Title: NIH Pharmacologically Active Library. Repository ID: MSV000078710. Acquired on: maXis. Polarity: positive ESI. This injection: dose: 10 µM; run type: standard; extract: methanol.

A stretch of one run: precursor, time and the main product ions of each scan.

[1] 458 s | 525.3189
275.1207	100
525.3201	68
481.2794	51
184.8870	50
252.8802	46
482.3342	43
496.2524	42
115.0614	41
229.1503	41
500.7717	41
484.3845	40
354.1606	39
276.1167	39
184.0788	38

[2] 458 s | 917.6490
565.9709	100
677.9818	71
789.9791	70
857.6077	56
333.1073	50
463.8058	41
610.7173	34
237.9819	33
489.7333	33
287.0977	31
790.0192	31
806.5168	31
321.0357	30
550.7653	30

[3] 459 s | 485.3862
485.3802	100
107.9690	19
252.1441	17
386.2666	16
135.0012	15
326.0439	15
213.0179	14
263.1200	14
262.2007	14
367.3033	13
129.9912	13
135.1330	13
279.0771	13
309.2846	13

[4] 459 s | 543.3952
541.4413	100
197.0843	76
414.8623	72
190.0454	68
272.0500	68
515.3826	68
107.0939	65
173.1138	63
422.0031	63
518.5276	63
158.9883	62
238.9100	62
524.8007	62
296.8878	61

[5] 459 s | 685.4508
519.2764	100
317.9620	88
112.9978	85
167.0507	79
453.9786	78
327.1841	75
266.1505	74
648.1475	72
229.1041	71
430.0899	71
282.0608	66
115.0807	65
346.7907	65
371.2695	65

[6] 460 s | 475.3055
307.1108	100
251.0484	98
473.3960	60
157.0718	47
129.0760	46
435.2933	43
141.9021	42
107.9649	40
364.1731	39
125.1248	38
227.1861	36
308.1061	36
104.1303	35
143.0114	35

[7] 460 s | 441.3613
439.2491	100
339.2561	81
158.9781	80
371.2423	80
193.0587	78
208.1139	78
287.2350	78
222.9045	74
186.2262	72
129.0601	70
261.1252	70
139.1581	68
357.2269	65
129.9888	64

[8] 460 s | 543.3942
541.3575	100
269.8711	64
123.1203	63
284.8383	63
278.8675	62
433.2382	60
190.0782	56
385.1679	56
236.8562	55
271.2428	55
432.2322	55
353.8382	54
128.1100	53
290.1736	53

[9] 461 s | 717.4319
497.2798	100
498.2855	83
441.2263	44
499.2746	40
151.1547	39
496.3407	35
439.1907	34
506.6765	34
309.1234	32
422.7349	32
123.0805	31
132.0322	31
655.4129	30
213.0904	29

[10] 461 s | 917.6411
917.6349	100
790.0005	83
247.9269	45
677.9625	40
870.3636	38
453.9231	36
211.0644	35
225.0939	33
715.9515	33
194.1138	32
321.8597	32
319.8526	31
191.1113	30
278.9506	30

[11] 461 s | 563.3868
561.3904	100
287.2161	45
443.3171	43
171.1032	41
560.4098	40
192.8790	37
177.1010	34
544.3658	34
503.2729	33
270.9315	32
287.8120	31
364.2503	31
184.8961	31
432.1742	31

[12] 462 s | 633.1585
631.4406	100
631.4073	61
184.8873	57
134.0915	53
478.8893	51
211.1020	50
283.2551	48
95.0867	45
485.4271	43
204.1052	42
379.2227	42
346.1939	41
156.9495	40
192.9985	39
